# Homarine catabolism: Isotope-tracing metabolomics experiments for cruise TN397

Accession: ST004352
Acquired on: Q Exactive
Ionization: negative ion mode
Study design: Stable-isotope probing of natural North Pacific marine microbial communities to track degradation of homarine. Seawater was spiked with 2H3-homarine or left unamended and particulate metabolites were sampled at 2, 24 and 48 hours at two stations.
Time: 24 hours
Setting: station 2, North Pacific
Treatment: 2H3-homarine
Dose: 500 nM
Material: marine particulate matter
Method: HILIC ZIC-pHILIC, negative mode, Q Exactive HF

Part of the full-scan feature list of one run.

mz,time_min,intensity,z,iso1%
161.083,8.28,7.6e4,-,-
148.062,8.28,6.7e4,-,-
82.960,8.28,5.8e4,-,-
94.040,8.28,5.8e4,-,-
123.019,8.28,5.3e4,-,-
129.030,8.28,4.4e4,-,-
116.034,8.28,4.2e4,-,-
120.019,8.32,6.3e4,-,-
61.002,8.34,1.4e5,-,-
213.784,8.34,5.0e4,-,-
123.901,8.34,4.4e4,-,-
184.062,8.35,5.7e4,-,-
94.931,8.35,5.1e4,-,-
211.912,8.35,4.2e4,-,-
248.767,8.35,4.1e4,-,-
74.961,8.37,6.4e4,-,-
259.130,8.38,5.4e4,-,-
95.028,8.38,4.1e4,-,-
108.019,8.40,1.7e5,-,-
67.029,8.40,1.3e5,-,-
73.016,8.40,6.9e4,-,-
140.046,8.40,6.3e4,-,-
123.019,8.40,5.5e4,-,-
145.051,8.41,4.8e5,-,-
107.043,8.41,4.2e5,-,-
121.051,8.41,3.7e5,-,-
136.051,8.41,3.7e5,-,-
133.051,8.41,3.4e5,-,-
122.035,8.41,3.1e5,-,-
118.040,8.41,3.1e5,-,-
131.035,8.41,3.1e5,-,-
163.062,8.41,3.0e5,-,-
175.062,8.41,1.7e5,-,-
84.019,8.41,1.6e5,-,-
149.045,8.41,1.2e5,-,-
172.062,8.41,1.2e5,-,-
173.083,8.41,1.1e5,-,-
125.035,8.41,1.1e5,-,-
189.078,8.41,9.6e4,-,-
152.046,8.41,9.6e4,-,-
161.046,8.41,9.3e4,-,-
202.073,8.41,8.6e4,-,-
160.051,8.41,7.4e4,-,-
84.027,8.41,7.1e4,-,-
190.073,8.41,7.0e4,-,-
174.078,8.41,6.5e4,-,-
160.062,8.41,6.1e4,-,-
185.083,8.41,5.0e4,-,-
210.078,8.41,5.0e4,-,-
123.067,8.41,4.7e4,-,-
117.019,8.41,4.2e4,-,-
164.046,8.41,4.0e4,-,-
96.921,8.41,3.9e4,-,-
93.008,8.43,2.1e5,-,-
162.078,8.43,7.3e4,-,-
85.040,8.43,4.4e4,-,-
165.077,8.44,6.4e4,-,-
110.024,8.44,4.5e4,-,-
138.940,8.44,4.3e4,-,-
228.070,8.44,4.0e4,-,-
174.906,8.48,9.9e4,-,-
61.001,8.49,3.5e5,-,-
167.836,8.49,1.2e5,-,-
128.891,8.49,7.4e4,-,-
157.011,8.49,4.2e4,-,-
259.130,8.52,5.2e4,-,-
140.071,8.54,3.9e4,-,-
96.921,8.55,4.8e4,-,-
183.951,8.55,3.8e4,-,-
132.953,8.57,1.5e5,-,-
136.039,8.57,8.1e4,-,-
326.007,8.57,4.8e4,-,-
95.028,8.57,4.2e4,-,-
211.912,8.57,3.9e4,-,-
167.013,8.58,1.9e5,-,-
116.933,8.58,3.8e4,-,-
187.097,8.60,4.0e4,-,-
130.956,8.61,3.7e5,-,-
471.943,8.61,6.0e4,-,-
92.927,8.63,3.1e5,-,-
211.931,8.63,5.2e4,-,-
169.833,8.64,1.2e5,-,-
152.002,8.64,9.2e4,-,-
170.996,8.64,8.4e4,-,-
245.086,8.64,7.1e4,-,-
171.831,8.64,7.1e4,-,-
122.035,8.66,2.2e5,-,-
93.008,8.66,2.0e5,-,-
84.019,8.66,1.2e5,-,-
173.046,8.66,6.8e4,-,-
104.024,8.66,5.9e4,-,-
200.094,8.66,5.9e4,-,-
201.113,8.66,5.4e4,-,-
328.169,8.66,5.4e4,-,-
210.078,8.66,4.6e4,-,-
109.051,8.66,4.3e4,-,-
135.894,8.66,4.2e4,-,-
172.062,8.67,7.8e4,-,-
242.104,8.67,6.6e4,-,-
214.080,8.67,5.8e4,-,-
